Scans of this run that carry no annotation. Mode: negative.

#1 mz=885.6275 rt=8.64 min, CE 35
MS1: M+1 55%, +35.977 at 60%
92.9887;22,94.8594;20,99.0860;23,112.9850;100,121.1538;27,132.0867;34,136.1467;33,145.1923;31,166.2046;38,203.7766;43,239.2844;37,335.0902;46,358.8305;38,387.3195;46,404.3322;40,458.1275;40,757.6181;49

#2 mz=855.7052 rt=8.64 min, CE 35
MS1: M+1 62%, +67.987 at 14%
158.9741;5,168.0421;16,279.2314;22,280.2349;7,281.2464;16,295.2267;5,297.2417;5,575.4617;7,797.6505;100

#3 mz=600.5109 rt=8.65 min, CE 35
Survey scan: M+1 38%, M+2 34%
93.0644;31,94.0429;35,103.1187;34,104.1277;30,112.9340;26,168.1237;32,305.7814;28,464.2734;65,480.2946;41,526.3354;36,554.3696;100,600.5112;55

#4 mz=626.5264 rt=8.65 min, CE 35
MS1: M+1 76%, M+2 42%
78.0533;53,82.0846;60,97.0046;54,147.8153;65,163.0205;60,174.9560;85,186.8795;63,250.0484;60,277.3353;66,288.9351;100,343.7984;60,375.3339;66,452.4785;54,467.2109;66,582.2669;73

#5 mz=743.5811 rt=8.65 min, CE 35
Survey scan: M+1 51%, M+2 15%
108.0490;12,137.8999;16,179.0424;18,210.0937;18,405.2270;25,492.4655;24,697.3816;100

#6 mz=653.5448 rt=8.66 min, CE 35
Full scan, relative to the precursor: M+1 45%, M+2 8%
98.5311;9,107.6029;10,109.6787;7,127.3119;11,131.8538;9,173.4084;100,276.5806;8,308.4138;9,448.4033;10

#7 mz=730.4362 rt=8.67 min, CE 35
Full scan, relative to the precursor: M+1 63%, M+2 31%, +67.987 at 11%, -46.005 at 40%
112.9857;7,181.0313;5,195.1534;5,260.1508;5,282.0671;4,334.8486;5,375.2400;7,448.2820;5,451.1384;5,462.2885;37,463.2901;43,552.3386;17,553.3411;61,555.3218;7,594.3855;7,595.3879;46,685.4390;100

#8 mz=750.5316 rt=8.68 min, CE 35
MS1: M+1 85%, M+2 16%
100.9329;99,108.9740;13,115.9198;53,158.9747;100,172.0825;21,194.0169;21,213.0520;22,289.0166;22,427.4842;26,476.5148;24

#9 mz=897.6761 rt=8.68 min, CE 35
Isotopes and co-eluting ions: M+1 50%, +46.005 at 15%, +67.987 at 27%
144.8636;11,175.9532;11,253.2162;48,281.2469;48,293.2095;14,299.9862;13,311.2201;15,367.0867;11,441.6568;15,534.8080;11,547.4377;14,566.2650;12,602.1098;11,661.3607;12,680.8639;13,829.6906;44,851.6717;100,897.6749;55

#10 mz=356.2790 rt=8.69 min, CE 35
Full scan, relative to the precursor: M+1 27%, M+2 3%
65.9005;3,73.1061;3,78.1133;3,85.9878;6,129.1304;3,202.0647;3,207.9800;3,356.2790;100

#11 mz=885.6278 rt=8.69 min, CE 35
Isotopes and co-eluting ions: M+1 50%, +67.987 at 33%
112.9850;100,214.9593;19,246.8837;17,270.2789;18,277.1250;19,308.3197;19,408.9909;20,430.4742;22,574.5221;19,757.6206;74,840.3600;21

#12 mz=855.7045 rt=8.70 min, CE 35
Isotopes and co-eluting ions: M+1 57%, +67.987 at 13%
139.0064;6,147.9218;4,168.0422;18,255.1916;5,279.2316;22,280.2348;14,281.2471;25,282.2509;12,293.2101;10,294.2148;6,295.2277;7,296.9861;5,312.2251;6,496.6567;5,575.4600;7,577.4756;9,747.1396;5,797.6515;100

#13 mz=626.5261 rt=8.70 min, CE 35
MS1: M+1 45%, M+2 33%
139.0743;72,143.8847;60,213.0650;64,452.4123;62,578.2829;61,626.5264;100

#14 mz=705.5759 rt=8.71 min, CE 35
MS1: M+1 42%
112.9856;92,156.8850;91,166.0732;93,169.8670;100,183.9275;83,195.0795;94,307.2383;89,316.3442;82,369.4050;96,462.1114;87,695.6622;94

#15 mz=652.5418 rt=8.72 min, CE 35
174.0333;82,204.9407;82,464.9463;78,614.0370;100

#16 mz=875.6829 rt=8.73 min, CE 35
104.8551;8,112.9852;31,127.1595;13,131.9238;11,131.9970;11,178.8514;16,233.9514;16,253.2156;17,281.2469;56,311.2209;27,319.8843;16,337.2207;15,815.6608;100,829.6892;46

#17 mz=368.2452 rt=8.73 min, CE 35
84.9947;21,107.8813;22,123.8564;20,135.1481;22,179.1574;21,199.0450;38,224.0760;56,288.8645;24,296.0969;55,317.9665;22,324.0919;100,332.7694;20,344.8143;20

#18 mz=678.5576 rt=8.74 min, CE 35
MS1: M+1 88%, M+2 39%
80.9988;70,181.0618;76,234.8908;68,281.0803;73,307.2155;81,525.0773;81,611.9334;100

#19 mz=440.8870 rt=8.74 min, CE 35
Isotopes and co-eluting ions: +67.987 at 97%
85.0213;6,141.0430;7,146.9602;37,168.9189;6,174.9552;100,197.0580;7,203.9899;6,220.1628;5,276.9961;7,304.9128;75,397.0162;8

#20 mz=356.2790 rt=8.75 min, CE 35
112.0455;28,253.9747;27,279.1302;28,356.2797;100

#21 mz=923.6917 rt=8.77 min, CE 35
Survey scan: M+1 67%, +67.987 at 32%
95.0751;6,105.8709;8,112.0937;7,116.0427;7,129.0448;9,205.1538;12,217.2154;13,270.2534;12,279.2317;41,280.2353;15,281.2474;59,282.2503;37,311.2216;14,332.2303;14,349.4286;12,367.3783;13,856.7073;45,878.6895;100

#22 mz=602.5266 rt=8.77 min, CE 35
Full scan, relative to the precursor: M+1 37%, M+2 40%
83.4813;8,87.6411;8,91.5860;9,95.5204;10,117.2788;8,173.4056;100,200.1498;8,238.5364;8,346.8833;9

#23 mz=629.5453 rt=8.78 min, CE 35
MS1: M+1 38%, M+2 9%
107.5765;11,114.7042;10,130.9692;10,173.4041;100,173.4133;22,200.1459;10,252.6090;10,256.4543;10,307.6429;12,449.0446;10

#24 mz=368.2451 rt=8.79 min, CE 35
150.1843;22,156.9978;21,163.8111;21,199.0441;34,224.0757;59,296.0968;82,324.0916;100

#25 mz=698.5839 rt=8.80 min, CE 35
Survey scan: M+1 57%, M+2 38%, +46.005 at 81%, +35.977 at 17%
108.1316;41,179.1221;35,191.8744;35,263.9206;34,404.9033;39,672.1389;38,698.5894;100

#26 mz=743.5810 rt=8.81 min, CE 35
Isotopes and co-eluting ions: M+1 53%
93.9242;19,117.0009;25,143.8668;20,150.0993;29,160.8802;22,202.1603;30,205.1314;25,228.8643;32,258.9868;27,260.1223;27,287.7570;30,511.0883;32,567.1273;30,697.3826;100,736.6780;36

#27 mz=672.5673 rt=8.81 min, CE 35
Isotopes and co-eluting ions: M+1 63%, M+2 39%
370.9872;39,410.2010;31,434.3074;34,645.0672;33,654.6127;32,672.5660;100

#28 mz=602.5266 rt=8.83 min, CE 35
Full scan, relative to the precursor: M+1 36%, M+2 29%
135.0851;23,233.0212;24,282.2879;25,493.1168;26,602.5264;100

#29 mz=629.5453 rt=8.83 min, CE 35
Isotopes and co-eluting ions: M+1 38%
82.6255;15,91.5311;15,117.2318;17,121.3512;16,140.9736;16,164.3773;17,173.4018;100,173.4115;79,240.3672;14,407.2947;15,417.2302;18

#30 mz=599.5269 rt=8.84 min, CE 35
136.1351;21,167.0394;17,174.9550;21,199.1124;19,201.9547;21,222.9745;18,251.7684;18,344.0386;21,354.7704;21,463.2718;100,541.5817;22,553.3218;31,571.1365;19

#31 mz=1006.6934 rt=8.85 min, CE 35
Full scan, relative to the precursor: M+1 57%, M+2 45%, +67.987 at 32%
100.8991;3,113.0236;3,114.8857;4,265.7628;5,275.7593;5,311.1768;4,473.6534;5,612.1097;5,647.8741;5,671.9523;6,672.2604;6,778.4306;6,942.7878;6,970.7156;64,1006.6923;100

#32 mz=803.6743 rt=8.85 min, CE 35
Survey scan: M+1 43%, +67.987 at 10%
100.9328;9,101.9370;9,105.0167;8,144.1114;10,227.2004;67,253.2161;18,255.2319;23,264.0951;16,281.2470;88,311.2229;22,471.5175;15,521.4195;27,575.4668;25,625.5030;30,632.1202;15,675.6818;12,792.9976;14,803.6743;100

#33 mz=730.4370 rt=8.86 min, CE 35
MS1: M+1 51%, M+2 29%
85.0924;4,149.9317;5,157.1130;5,159.0483;5,202.9251;5,238.9839;5,239.8192;5,311.1407;5,408.4502;5,462.2885;35,463.2902;68,552.3392;22,553.3409;67,581.7373;6,594.3821;7,595.3876;59,606.4987;5,685.4382;100

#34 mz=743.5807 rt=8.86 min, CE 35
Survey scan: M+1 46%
89.0002;14,101.0428;14,128.8255;19,183.8456;33,298.1936;29,329.3695;29,440.1162;30,480.6752;27,604.3700;28,697.3824;100

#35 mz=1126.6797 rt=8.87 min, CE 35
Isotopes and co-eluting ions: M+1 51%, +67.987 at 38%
112.9848;41,115.0512;16,180.9715;24,215.9325;22,264.7364;28,369.8816;24,512.1216;25,629.7009;27,944.7000;100,966.6777;40

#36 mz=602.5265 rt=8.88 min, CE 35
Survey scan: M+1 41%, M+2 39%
81.8839;55,98.0185;57,101.0936;47,187.9196;51,223.9341;48,241.0702;61,409.0836;53,521.8611;51,602.5262;100

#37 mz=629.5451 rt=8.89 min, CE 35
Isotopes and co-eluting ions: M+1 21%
94.8714;86,110.0242;75,128.8447;90,132.8253;90,135.8846;94,174.9555;88,423.1640;79,427.0131;80,427.0512;85,429.4308;100,443.0591;94

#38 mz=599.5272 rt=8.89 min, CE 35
88.9315;30,93.9471;28,125.9094;28,387.8972;29,435.1896;35,463.2717;100,522.6671;30,553.3200;51

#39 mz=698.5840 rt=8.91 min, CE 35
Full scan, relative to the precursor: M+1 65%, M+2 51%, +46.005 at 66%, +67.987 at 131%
175.8782;93,201.2255;87,287.9987;93,445.9352;92,698.5878;100

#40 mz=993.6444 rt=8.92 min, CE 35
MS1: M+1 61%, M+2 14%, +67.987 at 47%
99.0433;8,109.1044;9,112.9849;82,160.0060;14,180.9720;20,244.9426;14,258.3249;17,292.1060;14,309.2381;16,319.7687;16,411.6773;15,456.3279;16,710.6998;16,758.5853;16,797.6509;82,941.1162;16,947.7098;100,955.1911;15

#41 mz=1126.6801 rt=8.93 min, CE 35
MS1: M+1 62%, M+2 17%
112.9850;49,143.0396;32,255.1665;37,487.4558;44,944.7035;100,1015.2941;42,1124.0067;38

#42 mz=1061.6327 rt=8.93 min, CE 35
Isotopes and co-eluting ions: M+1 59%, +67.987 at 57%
112.9850;100,112.9891;20,135.0798;15,136.9106;15,248.9596;27,284.7489;20,305.2471;20,371.7332;23,372.0566;22,434.3550;20,505.7534;23,850.9077;25

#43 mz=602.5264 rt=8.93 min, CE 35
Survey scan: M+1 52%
98.0820;75,113.0359;71,169.0919;85,184.9439;93,198.9336;100,283.2872;91,345.0076;95

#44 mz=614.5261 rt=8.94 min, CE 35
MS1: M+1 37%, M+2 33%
89.9039;59,118.9534;64,150.1596;61,230.0493;70,345.1282;70,614.5265;100

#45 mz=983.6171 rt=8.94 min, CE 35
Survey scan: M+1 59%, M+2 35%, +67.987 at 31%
102.9562;48,108.8790;16,118.1400;17,147.9976;20,265.9441;22,277.7868;25,470.7054;25,496.3481;27,504.3299;27,554.8568;26,797.6506;100,802.2733;28

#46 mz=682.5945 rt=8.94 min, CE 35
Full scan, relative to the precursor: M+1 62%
111.1336;26,227.2814;27,347.0812;37,411.9771;27,444.9468;30,449.3370;27,492.7404;28,574.0666;32,636.5918;100,682.5846;74

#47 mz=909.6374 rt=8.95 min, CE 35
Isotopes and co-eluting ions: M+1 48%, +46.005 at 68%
96.9594;100,106.0528;24,108.8447;28,131.1445;28,153.9454;33,659.7231;44,700.5256;46,809.9777;43,909.6433;99

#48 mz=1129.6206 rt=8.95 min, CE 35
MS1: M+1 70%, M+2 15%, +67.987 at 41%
112.9850;100,122.9181;25,151.0983;34,171.1651;28,178.9113;29,206.2323;34,248.9596;52,295.2549;30,649.5016;38,907.0325;37,1011.9327;34,1016.7532;35,1057.7488;36

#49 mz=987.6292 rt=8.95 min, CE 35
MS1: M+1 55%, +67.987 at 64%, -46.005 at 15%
118.9656;5,146.9604;59,174.9551;100,267.0161;5,453.5228;4,504.8955;4,883.4091;5,941.7816;14

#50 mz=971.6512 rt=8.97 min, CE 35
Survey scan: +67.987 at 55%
105.9223;17,130.9829;69,158.9777;100,172.1776;17,207.8252;18,250.1872;23,286.8995;20,865.6290;49

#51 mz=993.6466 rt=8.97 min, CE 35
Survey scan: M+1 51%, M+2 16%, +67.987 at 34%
112.9849;86,126.9972;4,150.9928;4,180.9722;23,222.2040;5,332.8863;6,579.5220;6,679.7647;5,797.6517;100,947.7092;8

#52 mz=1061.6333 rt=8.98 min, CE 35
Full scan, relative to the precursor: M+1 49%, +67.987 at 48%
112.9849;100,180.9715;14,248.9592;63,272.1141;19,454.9844;16,469.7450;17,960.1779;18

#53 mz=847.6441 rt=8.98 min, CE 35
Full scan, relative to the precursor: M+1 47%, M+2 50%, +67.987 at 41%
168.0420;14,797.6512;100

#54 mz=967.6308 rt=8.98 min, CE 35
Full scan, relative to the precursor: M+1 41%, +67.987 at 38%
112.9850;100,180.9716;16,282.3263;16,316.1536;19,339.2271;17,466.8572;20,687.5323;19,771.6358;100,921.5231;17

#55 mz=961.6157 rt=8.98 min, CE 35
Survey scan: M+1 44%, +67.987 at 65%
96.8880;6,101.0058;5,132.8430;7,143.9390;7,146.9604;45,146.9663;10,174.9551;100,362.0002;10,434.1075;9,483.7962;10,491.0736;13,687.3530;14,840.6255;11

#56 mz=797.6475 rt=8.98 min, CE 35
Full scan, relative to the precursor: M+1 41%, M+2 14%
95.1153;10,105.9631;13,105.9894;13,122.9723;15,234.0686;19,390.4019;23,469.3206;77,619.4048;100,751.4993;44,797.6498;41

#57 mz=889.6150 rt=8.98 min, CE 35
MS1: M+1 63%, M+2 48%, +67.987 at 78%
93.8857;16,102.9562;55,132.1030;18,152.9654;19,154.8403;18,155.8828;25,172.0159;19,173.1333;20,226.9506;22,276.8315;24,357.4010;22,393.4762;34,399.2591;24,459.8797;22,468.8501;27,469.8951;24,647.5839;24,771.6351;100

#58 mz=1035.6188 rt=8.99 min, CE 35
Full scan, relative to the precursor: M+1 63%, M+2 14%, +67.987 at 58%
102.9532;18,112.9849;100,154.8574;29,174.7970;26,185.2266;26,238.8711;28,248.9589;46,303.7390;27,635.3292;32,669.0818;29,692.2560;33,915.7181;34,1011.0015;32,1019.8793;30

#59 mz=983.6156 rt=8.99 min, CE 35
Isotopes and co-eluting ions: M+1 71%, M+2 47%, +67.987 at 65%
102.9562;83,112.9851;28,156.9865;39,342.9709;39,446.3846;44,571.0892;45,630.2349;51,797.6486;100,833.9380;40

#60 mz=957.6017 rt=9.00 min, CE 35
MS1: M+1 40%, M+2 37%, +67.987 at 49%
102.9563;53,104.1070;17,195.8862;28,195.8963;25,221.8112;30,228.7388;27,247.1516;29,329.7871;33,373.9950;30,463.7120;35,647.6089;32,680.5359;30,771.6349;100,911.6453;66,930.8130;33

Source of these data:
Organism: Homo sapiens
MS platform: Obitrap ID-X Tribrid
Clinical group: deceased body donor
Decomposition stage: Skeletonised
Material: tibial bone
Time: 872 days post-mortem
Method: HILIC, negative ESI, metabolomics
Study: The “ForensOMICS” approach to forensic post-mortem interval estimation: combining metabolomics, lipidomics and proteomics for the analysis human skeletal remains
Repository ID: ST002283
